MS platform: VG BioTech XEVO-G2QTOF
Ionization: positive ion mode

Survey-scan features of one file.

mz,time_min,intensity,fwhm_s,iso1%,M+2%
308.088,1.81,5.1e2,1,-,-
171.148,1.81,3.5e2,1,-,-
109.028,1.81,2.9e2,2,-,-
123.044,1.82,4.7e2,2,-,-
147.044,1.82,4.4e2,2,-,-
166.071,1.82,4.4e2,3,-,-
307.085,1.82,4.7e2,2,-,-
166.074,1.82,3.8e2,1,-,-
114.059,1.82,2.7e2,1,-,-
358.096,1.82,3.6e2,1,-,-
236.060,1.82,2.6e2,1,-,-
424.069,1.82,4.9e2,2,35,-
308.088,1.83,4.8e2,3,-,-
261.037,1.83,3.3e2,1,-,-
358.102,1.83,3.1e2,1,-,-
175.115,1.83,3.0e2,1,-,-
201.041,1.83,2.8e2,1,-,-
341.105,1.84,2.8e2,1,-,-
328.124,1.84,3.7e2,1,-,-
241.146,1.84,3.3e2,1,-,-
209.101,1.84,3.0e2,3,-,-
340.112,1.84,2.8e2,1,-,-
231.083,1.84,5.8e2,3,-,-
256.999,1.84,3.4e2,1,-,-
325.113,1.84,3.0e2,2,-,-
319.077,1.84,3.1e2,2,-,-
210.061,1.85,4.6e2,1,15,-
414.163,1.85,4.2e2,2,-,-
380.039,1.85,4.1e2,2,-,-
381.044,1.85,3.9e2,2,-,-
215.111,1.85,4.1e2,1,-,-
247.131,1.85,2.8e2,1,-,-
113.963,1.85,2.8e2,2,-,-
221.092,1.85,3.4e2,1,-,-
229.155,1.86,4.4e2,1,-,-
101.023,1.86,4.5e2,1,-,-
471.116,1.86,3.0e2,1,-,-
307.084,1.86,3.9e2,1,-,-
333.998,1.86,3.2e2,1,-,-
138.091,1.86,6.5e2,2,-,-
